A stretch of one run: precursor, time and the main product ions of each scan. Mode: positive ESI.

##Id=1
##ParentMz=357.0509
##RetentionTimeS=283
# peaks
75.045: 20
137.059: 17
163.049: 11
195.036: 15
201.081: 16
205.018: 12
207.135: 12
209.093: 12
212.041: 11
231.213: 12
265.022: 14
269.003: 12
281.049: 25
285.032: 12
297.080: 18
299.065: 100
300.065: 54
301.059: 13
339.049: 14
341.022: 47
341.153: 15
342.995: 35

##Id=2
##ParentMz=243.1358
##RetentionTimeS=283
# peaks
94.038: 8
97.065: 11
109.099: 20
112.085: 9
117.056: 13
129.065: 16
138.093: 11
142.952: 15
183.032: 11
183.100: 6
187.090: 9
201.130: 10
207.095: 9
215.038: 10
224.023: 15
224.066: 12
225.046: 12
226.048: 11
243.137: 100

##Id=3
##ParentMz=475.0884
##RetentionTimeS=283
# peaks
95.083: 14
115.061: 15
123.068: 12
148.064: 14
171.063: 12
206.976: 12
223.012: 18
241.026: 14
243.990: 11
248.959: 16
254.071: 12
264.957: 12
276.998: 12
287.056: 15
299.011: 17
300.988: 14
337.085: 17
427.046: 14
428.190: 15
473.042: 13
473.241: 19
475.092: 100

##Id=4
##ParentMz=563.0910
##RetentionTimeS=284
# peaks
95.048: 4
109.101: 5
113.056: 7
206.977: 7
211.103: 8
215.062: 8
264.995: 4
271.113: 5
335.183: 5
337.074: 4
339.094: 5
343.102: 5
355.040: 4
371.053: 9
372.051: 5
406.963: 5
498.495: 6
507.499: 7
521.260: 5
561.034: 5
561.128: 6
563.090: 100

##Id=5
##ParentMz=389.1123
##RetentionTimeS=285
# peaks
115.075: 14
151.026: 15
167.053: 10
188.973: 19
190.997: 21
206.985: 19
207.035: 27
209.014: 28
223.020: 11
223.068: 50
224.067: 26
225.043: 74
226.043: 26
227.022: 19
259.037: 13
266.014: 11
285.017: 10
299.063: 48
353.037: 10
371.054: 100
372.053: 18
387.199: 13

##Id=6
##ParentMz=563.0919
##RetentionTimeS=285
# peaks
82.042: 4
99.081: 3
122.972: 4
197.110: 3
198.053: 3
205.005: 3
205.042: 3
241.029: 3
253.164: 3
263.019: 4
297.026: 4
301.059: 4
311.174: 3
353.046: 5
367.119: 5
371.051: 8
389.925: 5
391.018: 4
462.972: 4
510.507: 3
560.128: 6
563.093: 100

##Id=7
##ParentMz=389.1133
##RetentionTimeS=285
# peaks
148.995: 24
188.973: 22
191.001: 22
198.047: 14
205.006: 25
206.980: 26
207.033: 66
208.032: 26
209.015: 36
223.010: 16
223.065: 100
224.995: 23
225.043: 81
226.042: 32
241.030: 25
242.997: 14
259.067: 15
297.082: 25
299.061: 50
353.042: 30
355.043: 15
371.052: 82

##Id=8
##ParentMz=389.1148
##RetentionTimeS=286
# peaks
97.066: 18
114.949: 14
188.969: 16
190.999: 15
206.983: 30
207.032: 25
207.986: 14
209.012: 24
223.065: 100
224.990: 17
225.043: 71
225.991: 14
226.044: 14
243.000: 14
248.992: 18
265.024: 16
297.080: 19
299.068: 22
353.041: 19
371.051: 85
372.052: 36
373.047: 18

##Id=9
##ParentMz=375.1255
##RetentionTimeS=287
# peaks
97.066: 24
113.063: 14
121.100: 13
123.083: 13
123.119: 16
155.117: 15
159.112: 13
167.043: 13
178.965: 16
191.004: 27
207.034: 37
209.033: 20
223.065: 100
224.071: 28
225.044: 53
229.020: 15
255.983: 15
281.053: 17
286.007: 20
297.084: 13
299.059: 42
300.061: 17

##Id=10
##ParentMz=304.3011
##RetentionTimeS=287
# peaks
85.065: 9
91.054: 64
109.104: 10
123.045: 9
137.099: 30
176.120: 13
188.963: 9
195.038: 13
200.186: 9
202.123: 10
211.211: 8
212.236: 17
223.015: 12
229.104: 11
250.920: 12
252.969: 9
268.982: 13
283.075: 10
285.167: 9
287.050: 13
299.005: 11
304.306: 100

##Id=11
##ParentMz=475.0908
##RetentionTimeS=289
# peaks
85.030: 1
101.064: 1
112.088: 2
123.044: 2
125.060: 2
137.058: 2
139.004: 2
144.068: 2
240.100: 2
256.060: 2
275.078: 2
290.058: 2
301.038: 2
337.080: 2
338.071: 2
363.025: 2
371.062: 2
387.041: 2
410.960: 2
427.276: 2
473.196: 2
475.089: 100

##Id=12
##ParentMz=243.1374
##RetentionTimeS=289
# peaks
75.022: 8
83.046: 10
91.055: 8
94.037: 15
97.063: 19
112.077: 10
113.062: 17
125.062: 17
137.095: 16
151.114: 10
159.967: 13
167.021: 9
168.071: 9
168.983: 10
169.092: 15
173.046: 12
201.185: 17
219.014: 10
233.035: 14
243.135: 100

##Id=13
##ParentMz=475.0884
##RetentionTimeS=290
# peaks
86.051: 3
97.066: 5
99.046: 4
109.066: 4
123.044: 6
129.070: 3
137.097: 3
181.085: 4
183.074: 4
188.973: 5
197.077: 5
222.972: 4
225.004: 4
241.099: 4
255.119: 5
271.107: 5
318.106: 3
346.172: 4
353.037: 4
376.657: 5
405.169: 4
475.092: 100

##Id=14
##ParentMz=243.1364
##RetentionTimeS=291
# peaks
109.067: 24
120.082: 17
139.116: 10
140.999: 15
171.026: 5
171.961: 13
174.968: 12
200.987: 16
208.036: 22
223.013: 16
225.074: 18
226.061: 10
227.058: 15
243.137: 100

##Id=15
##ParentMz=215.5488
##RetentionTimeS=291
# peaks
75.027: 10
99.046: 11
116.976: 12
130.982: 11
132.964: 44
133.933: 18
150.935: 10
159.043: 9
169.012: 21
178.012: 10
181.128: 9
186.028: 91
188.971: 19
190.961: 16
190.996: 12
195.035: 100
196.029: 25
197.014: 15
202.983: 18
204.046: 37
206.981: 25
209.016: 13

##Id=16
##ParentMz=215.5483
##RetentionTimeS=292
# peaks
91.056: 8
105.071: 11
123.081: 7
130.983: 6
131.927: 5
133.011: 5
133.967: 5
149.046: 5
158.076: 5
159.085: 5
160.954: 5
186.029: 39
186.911: 5
187.020: 18
192.096: 6
195.034: 73
196.024: 57
197.014: 7
204.042: 100
205.030: 18
208.972: 5
213.045: 14

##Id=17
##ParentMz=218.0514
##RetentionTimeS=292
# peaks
75.025: 8
114.953: 29
133.016: 9
160.944: 15
185.996: 15
186.029: 81
187.021: 18
188.973: 21
189.008: 17
192.929: 9
195.036: 66
196.028: 44
197.020: 12
204.039: 100
205.038: 36
206.980: 15
209.014: 10
213.045: 33
216.049: 11

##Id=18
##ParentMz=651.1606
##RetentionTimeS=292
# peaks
334.071: 8
335.066: 5
337.076: 100
338.077: 28
339.074: 14
343.073: 5

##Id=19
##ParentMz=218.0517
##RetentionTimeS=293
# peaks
75.026: 12
91.058: 14
111.087: 6
114.952: 12
148.993: 11
151.040: 6
170.957: 9
178.909: 6
186.030: 60
187.025: 25
188.030: 10
190.958: 6
195.035: 73
196.025: 59
197.013: 12
204.040: 100
205.036: 36
206.039: 9
208.036: 6
213.048: 12

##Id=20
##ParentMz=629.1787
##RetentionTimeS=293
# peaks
188.974: 16
191.003: 12
205.018: 21
207.035: 25
210.989: 10
223.063: 39
224.065: 13
225.042: 51
248.990: 15
265.022: 22
266.024: 10
266.996: 16
281.052: 44
282.053: 20
283.031: 22
298.081: 8
299.063: 100
300.069: 26
301.058: 13
315.094: 73
316.084: 8
317.086: 10

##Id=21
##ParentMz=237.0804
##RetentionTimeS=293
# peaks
91.058: 22
113.037: 8
123.079: 8
169.999: 8
186.032: 18
187.018: 13
188.970: 9
194.022: 9
196.024: 22
204.042: 100
205.040: 18
207.041: 11
208.964: 10
209.011: 20
211.032: 16
213.042: 16
216.047: 10
219.223: 7
221.050: 11
227.024: 15
231.091: 7
237.078: 25

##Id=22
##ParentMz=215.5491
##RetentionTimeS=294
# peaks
75.023: 14
95.086: 21
106.047: 12
114.951: 20
115.955: 9
133.014: 8
139.077: 9
144.899: 15
148.994: 8
154.100: 8
165.847: 12
178.014: 12
186.030: 90
188.970: 9
192.960: 10
193.000: 8
194.991: 9
195.036: 100
196.023: 47
197.016: 9
204.041: 34
213.047: 14

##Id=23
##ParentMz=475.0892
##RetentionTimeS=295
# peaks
75.043: 2
97.069: 2
114.953: 3
123.043: 2
123.088: 2
150.071: 2
150.100: 2
151.071: 3
188.972: 2
253.098: 2
337.078: 2
372.067: 2
376.165: 2
387.159: 2
389.159: 2
405.167: 2
415.226: 2
447.086: 2
460.315: 2
473.035: 2
473.240: 2
475.089: 100

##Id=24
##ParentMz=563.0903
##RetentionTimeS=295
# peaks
75.026: 6
113.064: 6
136.077: 6
170.996: 5
187.111: 5
207.065: 6
222.099: 6
223.012: 7
237.079: 6
250.977: 6
254.113: 5
275.132: 6
336.144: 5
353.041: 7
371.052: 9
371.176: 14
377.081: 5
508.152: 5
560.139: 7
561.124: 12
561.268: 6
563.089: 100

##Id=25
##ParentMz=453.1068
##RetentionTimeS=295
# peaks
91.055: 6
93.032: 5
99.042: 6
135.065: 8
155.010: 5
167.056: 6
238.777: 6
240.948: 6
248.991: 8
253.018: 8
263.094: 5
267.012: 7
341.020: 9
344.970: 7
357.057: 9
359.029: 100
360.030: 20
361.038: 9
362.037: 8
415.040: 5
416.041: 13
417.034: 6

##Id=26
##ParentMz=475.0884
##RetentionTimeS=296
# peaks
75.044: 7
97.066: 10
139.015: 9
145.966: 7
179.097: 8
195.041: 7
207.039: 8
224.995: 9
229.074: 7
263.140: 7
273.141: 9
326.239: 7
337.085: 13
340.211: 10
371.052: 10
393.041: 10
416.059: 8
418.993: 10
445.069: 10
472.221: 16
473.039: 35
475.087: 100

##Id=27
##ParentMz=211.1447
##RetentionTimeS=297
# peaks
86.097: 7
97.065: 9
125.085: 3
127.988: 8
129.980: 6
133.067: 5
152.047: 8
167.944: 9
168.952: 8
170.062: 9
170.087: 9
171.041: 6
189.779: 9
192.074: 6
201.951: 8
207.034: 7
208.055: 6
211.147: 100

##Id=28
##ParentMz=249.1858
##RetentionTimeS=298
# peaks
84.088: 13
115.076: 22
132.966: 17
162.941: 20
176.935: 14
180.001: 15
189.126: 21
191.099: 13
193.124: 44
193.160: 19
194.146: 21
195.030: 15
196.031: 19
201.098: 19
201.868: 14
207.008: 17
208.028: 14
209.035: 25
225.017: 22
228.980: 15
229.057: 15
249.187: 100

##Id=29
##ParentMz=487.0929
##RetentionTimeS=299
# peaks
112.991: 1
113.060: 1
151.079: 1
157.085: 1
173.019: 1
184.108: 1
205.161: 1
207.030: 1
223.065: 1
225.062: 2
227.099: 1
275.009: 1
295.081: 1
310.271: 1
334.064: 1
371.049: 1
419.954: 1
431.074: 1
431.103: 2
432.085: 1
485.113: 6
487.094: 100

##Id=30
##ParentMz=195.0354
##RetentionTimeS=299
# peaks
75.025: 33
83.048: 16
114.952: 21
116.993: 9
126.959: 14
130.983: 37
133.014: 11
135.010: 9
135.044: 100
137.099: 12
139.004: 11
150.976: 10
154.940: 8
167.000: 8
169.036: 12
172.969: 9
177.026: 14
179.010: 20
186.030: 47
188.009: 12
192.979: 11
195.036: 95

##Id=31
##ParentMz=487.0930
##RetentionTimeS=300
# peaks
132.963: 1
147.069: 1
156.064: 1
169.101: 1
207.029: 1
209.028: 1
219.099: 1
223.065: 2
224.066: 1
225.044: 2
227.020: 1
227.056: 1
269.130: 1
283.053: 1
300.061: 1
361.034: 1
371.046: 1
430.014: 1
431.081: 2
477.929: 1
485.111: 6
487.092: 100

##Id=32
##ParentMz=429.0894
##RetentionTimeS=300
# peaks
91.057: 19
111.082: 11
113.062: 24
119.083: 16
147.066: 24
149.003: 18
149.047: 45
157.015: 15
165.084: 12
167.055: 29
183.023: 14
203.064: 12
225.040: 18
236.024: 16
244.007: 13
321.062: 12
324.988: 21
359.034: 100
360.030: 39
361.027: 26
427.245: 12
429.092: 18

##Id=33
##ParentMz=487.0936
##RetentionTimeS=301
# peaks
81.068: 2
97.063: 2
109.063: 2
115.077: 2
123.046: 2
164.045: 2
169.093: 3
197.066: 2
211.097: 2
217.085: 2
225.057: 3
241.128: 2
251.086: 2
267.031: 2
270.062: 3
271.117: 2
290.017: 2
299.014: 2
301.991: 2
325.068: 2
485.111: 8
487.093: 100

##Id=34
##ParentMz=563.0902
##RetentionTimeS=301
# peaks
130.985: 2
188.976: 1
205.013: 1
223.014: 2
231.016: 1
245.012: 1
246.102: 1
295.063: 2
346.986: 1
347.107: 1
363.211: 1
364.069: 1
373.058: 3
378.684: 1
402.988: 2
403.039: 1
463.942: 1
491.051: 3
492.045: 2
559.523: 1
560.126: 2
563.092: 100

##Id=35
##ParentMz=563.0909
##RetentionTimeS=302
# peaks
125.062: 2
136.053: 3
139.072: 2
155.041: 2
174.854: 2
177.095: 3
183.069: 3
188.975: 3
209.082: 3
253.074: 3
268.153: 3
322.864: 3
363.045: 4
421.988: 2
452.115: 3
455.000: 3
497.090: 2
541.128: 3
560.133: 3
561.134: 4
561.263: 3
563.092: 100

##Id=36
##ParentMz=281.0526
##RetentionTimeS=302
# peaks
149.016: 19
157.021: 14
176.991: 19
191.004: 35
192.006: 22
192.986: 18
200.986: 17
203.001: 23
207.036: 27
209.010: 18
209.199: 17
210.994: 38
227.027: 22
248.986: 70
250.997: 16
265.019: 58
266.997: 100
268.000: 15
274.090: 16
279.203: 31
279.234: 15
281.050: 83

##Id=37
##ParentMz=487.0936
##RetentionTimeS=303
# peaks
115.078: 1
141.054: 1
193.045: 1
227.050: 1
237.115: 1
238.048: 1
240.986: 1
252.031: 1
278.119: 1
299.067: 2
301.060: 1
334.065: 1
357.065: 2
371.006: 1
371.061: 1
389.101: 1
415.013: 1
431.086: 1
445.514: 1
485.112: 4
485.229: 1
487.093: 100

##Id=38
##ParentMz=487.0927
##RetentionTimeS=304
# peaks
123.081: 1
149.024: 1
208.030: 1
225.067: 1
226.056: 1
227.043: 1
229.017: 1
252.034: 1
281.052: 1
282.053: 1
283.051: 1
299.053: 1
371.053: 1
419.169: 1
431.088: 1
485.116: 3
487.093: 100

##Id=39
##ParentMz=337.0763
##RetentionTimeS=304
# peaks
86.098: 2
132.966: 2
167.995: 2
177.028: 3
179.000: 4
190.994: 2
195.048: 2
224.038: 2
225.047: 5
226.989: 3
227.057: 3
258.054: 2
265.019: 4
281.050: 3
283.033: 2
292.035: 3
297.082: 3
299.061: 11
300.066: 8
301.065: 2
335.217: 3
337.076: 100

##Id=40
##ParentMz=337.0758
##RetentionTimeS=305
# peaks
75.026: 2
85.027: 2
95.034: 3
121.065: 3
167.090: 2
186.031: 3
191.003: 4
205.006: 5
223.061: 3
224.062: 3
225.039: 3
226.051: 2
249.191: 3
265.034: 3
281.055: 7
283.029: 2
299.061: 15
300.063: 4
301.058: 3
335.183: 6
335.253: 2
337.077: 100

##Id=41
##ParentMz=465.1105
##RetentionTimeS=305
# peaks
149.043: 10
191.001: 15
207.034: 19
209.013: 11
223.065: 49
224.065: 11
225.046: 39
227.022: 11
248.988: 18
265.021: 16
267.001: 14
281.051: 41
282.054: 16
283.035: 16
297.081: 10
299.063: 100
300.061: 27
301.062: 12
341.018: 8
355.068: 14
359.031: 13
429.089: 27

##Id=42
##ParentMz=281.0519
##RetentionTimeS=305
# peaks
155.078: 13
161.058: 13
178.999: 26
189.973: 15
197.016: 19
203.000: 26
205.016: 25
207.034: 44
209.011: 24
211.000: 24
211.137: 15
221.012: 14
223.076: 14
225.042: 37
227.022: 26
248.987: 76
249.989: 28
265.021: 100
267.003: 78
268.003: 21
279.120: 46
281.050: 66

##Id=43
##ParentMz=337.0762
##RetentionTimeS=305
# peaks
95.087: 1
143.096: 1
153.054: 1
157.018: 2
187.012: 1
207.030: 1
209.080: 2
212.086: 1
223.038: 1
232.829: 1
235.032: 1
265.036: 1
265.108: 2
275.194: 1
283.029: 2
297.083: 2
299.064: 8
300.067: 4
301.057: 1
335.146: 2
335.223: 3
337.077: 100

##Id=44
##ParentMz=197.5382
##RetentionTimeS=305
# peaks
75.026: 9
111.081: 8
114.954: 21
115.951: 7
123.080: 8
128.952: 12
130.981: 14
139.076: 15
144.097: 7
148.995: 13
162.099: 9
167.063: 7
168.061: 11
168.956: 7
171.114: 9
178.020: 9
186.028: 81
187.015: 9
187.033: 7
191.004: 8
195.036: 100
196.032: 20

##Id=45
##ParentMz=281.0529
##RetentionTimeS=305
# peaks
105.067: 13
138.983: 12
151.032: 15
153.056: 13
176.985: 30
188.971: 12
191.004: 31
192.976: 21
193.984: 12
196.971: 23
200.078: 13
203.000: 19
209.015: 30
209.124: 13
223.017: 12
236.968: 14
248.988: 56
250.980: 21
265.019: 33
267.001: 100
279.118: 12
281.053: 53

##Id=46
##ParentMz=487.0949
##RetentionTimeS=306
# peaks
94.972: 5
95.019: 7
99.040: 5
99.080: 6
114.956: 6
123.084: 6
147.065: 8
202.050: 7
205.033: 7
206.984: 6
223.011: 11
265.133: 8
267.159: 5
334.013: 5
355.088: 7
357.141: 6
377.961: 5
398.215: 8
414.656: 6
485.112: 55
485.236: 7
487.094: 100

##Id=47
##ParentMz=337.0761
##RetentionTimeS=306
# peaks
103.039: 1
121.066: 2
179.148: 2
196.033: 3
209.034: 2
224.993: 2
225.044: 2
225.065: 2
243.172: 2
251.105: 2
255.036: 1
275.087: 1
277.177: 2
281.055: 5
282.051: 2
297.084: 2
299.062: 14
300.070: 2
302.067: 2
335.149: 2
335.185: 3
337.077: 100

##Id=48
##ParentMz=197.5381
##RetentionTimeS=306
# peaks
75.026: 33
93.038: 8
114.953: 31
130.983: 10
132.966: 12
133.016: 11
139.034: 9
148.995: 10
149.047: 13
151.026: 14
153.101: 11
168.985: 8
169.035: 8
170.038: 8
178.024: 16
182.868: 9
186.030: 41
186.954: 8
190.999: 11
192.023: 8
195.035: 100
196.031: 13

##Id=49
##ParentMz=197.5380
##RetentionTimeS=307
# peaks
75.029: 8
130.983: 7
177.024: 10
186.030: 67
186.224: 4
187.028: 13
195.035: 100
196.037: 15

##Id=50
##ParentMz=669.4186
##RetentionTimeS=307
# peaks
83.048: 5
97.063: 4
123.041: 5
125.097: 4
157.016: 6
165.059: 8
169.016: 4
171.044: 4
171.061: 6
174.881: 4
195.036: 5
214.092: 4
266.997: 5
272.129: 5
281.124: 6
372.048: 5
413.030: 5
426.222: 5
437.085: 5
448.816: 5
475.505: 5
669.418: 100

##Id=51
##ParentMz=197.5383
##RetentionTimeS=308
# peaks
75.025: 14
123.042: 5
130.984: 7
132.963: 7
133.016: 5
148.992: 6
177.024: 12
186.031: 78
187.028: 35
188.976: 5
189.005: 4
195.035: 100
196.036: 16

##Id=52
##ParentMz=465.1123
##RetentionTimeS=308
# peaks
149.044: 15
167.055: 12
191.000: 17
207.033: 67
209.010: 17
223.065: 80
224.065: 24
225.043: 100
226.045: 31
227.024: 16
248.995: 15
266.999: 16
281.052: 41
282.056: 29
283.042: 17
297.086: 22
298.082: 15
299.065: 73
300.060: 14
355.074: 45
359.032: 18
463.267: 13

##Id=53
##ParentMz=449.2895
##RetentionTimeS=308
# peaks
97.064: 7
147.070: 3
149.047: 7
163.005: 3
186.096: 4
188.974: 8
207.034: 4
215.086: 4
225.043: 5
274.142: 4
295.070: 4
359.056: 4
361.031: 3
371.055: 10
372.047: 4
375.026: 3
387.024: 3
391.078: 4
393.001: 4
429.081: 4
447.277: 4
449.286: 100

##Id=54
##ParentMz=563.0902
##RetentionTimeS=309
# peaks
99.045: 1
109.063: 1
195.040: 1
197.073: 1
221.085: 1
222.980: 1
225.012: 1
237.113: 2
337.079: 1
393.183: 1
490.475: 1
508.020: 1
544.109: 2
545.076: 1
548.078: 1
552.330: 1
560.126: 1
560.268: 1
561.134: 2
561.303: 2
561.495: 1
563.091: 100

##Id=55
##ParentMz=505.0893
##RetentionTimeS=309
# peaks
91.060: 18
113.025: 11
147.068: 10
149.045: 47
167.056: 40
236.949: 11
325.956: 19
326.969: 22
327.961: 15
344.977: 15
365.146: 12
384.960: 37
385.958: 14
400.987: 78
401.982: 29
402.981: 51
403.971: 12
418.993: 100
420.002: 44
420.995: 28
489.053: 48
490.054: 13

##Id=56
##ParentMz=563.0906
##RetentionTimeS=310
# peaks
123.040: 5
139.006: 6
144.967: 3
169.064: 3
177.094: 3
187.143: 4
197.117: 4
206.984: 5
224.102: 3
227.022: 3
251.095: 3
271.120: 3
283.125: 3
289.122: 4
341.153: 3
371.048: 4
394.107: 4
397.025: 4
431.201: 4
487.204: 3
560.124: 5
563.092: 100

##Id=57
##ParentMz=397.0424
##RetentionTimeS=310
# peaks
123.083: 16
127.035: 19
130.987: 17
157.028: 22
165.067: 17
173.029: 18
188.976: 39
224.995: 24
241.024: 16
243.006: 20
263.115: 19
337.077: 23
338.079: 17
353.038: 48
359.030: 23
359.896: 19
371.049: 100
372.051: 37
389.059: 20
395.162: 17
395.208: 36
397.047: 86

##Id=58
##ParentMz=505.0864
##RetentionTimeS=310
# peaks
123.093: 13
127.041: 14
147.065: 18
162.081: 13
181.087: 16
209.079: 12
283.030: 13
285.192: 14
344.975: 13
345.982: 12
385.957: 15
400.988: 21
401.981: 13
402.965: 26
404.962: 18
418.998: 100
419.999: 22
421.001: 13
458.174: 17
460.149: 12
489.085: 13
502.285: 19

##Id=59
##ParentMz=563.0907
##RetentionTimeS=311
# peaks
99.042: 4
113.059: 4
121.001: 4
123.083: 5
136.919: 4
138.056: 4
149.013: 6
157.023: 6
179.070: 8
212.933: 5
224.992: 6
245.072: 4
265.033: 4
295.221: 5
309.031: 4
338.078: 4
371.051: 5
371.169: 5
372.048: 5
560.146: 5
561.251: 8
563.090: 100

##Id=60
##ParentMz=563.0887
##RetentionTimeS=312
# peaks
130.101: 8
133.099: 8
149.068: 9
182.169: 8
193.085: 8
197.082: 18
213.999: 10
265.145: 8
275.006: 9
295.163: 8
301.176: 9
319.104: 11
361.131: 8
367.207: 8
371.058: 9
376.055: 9
398.147: 9
450.316: 9
499.495: 8
560.124: 9
561.143: 8
563.088: 100

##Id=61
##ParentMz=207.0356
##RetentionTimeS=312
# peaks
84.959: 16
118.999: 11
125.987: 7
132.963: 18
133.019: 10
135.027: 7
147.068: 7
151.025: 17
160.956: 7
161.077: 8
164.981: 9
165.040: 7
177.970: 6
178.966: 12
182.956: 6
189.028: 8
190.953: 8
191.000: 65
192.002: 15
194.999: 7
204.007: 7
207.035: 100

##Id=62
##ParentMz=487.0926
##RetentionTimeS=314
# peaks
97.063: 1
107.089: 1
123.042: 1
123.080: 1
137.063: 1
169.095: 1
181.082: 1
223.066: 1
224.068: 1
225.065: 1
227.036: 1
253.034: 1
277.004: 1
373.050: 1
401.170: 1
419.180: 1
431.087: 1
485.114: 4
487.093: 100

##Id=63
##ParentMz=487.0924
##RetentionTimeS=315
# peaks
80.026: 1
98.053: 1
109.106: 2
111.079: 1
123.042: 2
137.057: 2
144.059: 1
166.985: 1
206.981: 2
237.111: 2
283.016: 1
285.243: 2
297.141: 1
344.981: 1
357.078: 1
394.035: 1
419.178: 2
431.085: 2
485.112: 17
485.228: 1
485.276: 2
487.092: 100

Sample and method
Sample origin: Paraeggerthella hongkongensis
Acquired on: maXis
Preparation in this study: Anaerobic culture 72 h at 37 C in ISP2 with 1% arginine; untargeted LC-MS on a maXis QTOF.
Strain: RC22A
Time: 72 h
Method: maXis
Medium: ISP2 with 1% arginine
Setting: anaerobic, 37 C
Data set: UCSF E lenta cultures of 30 isolates
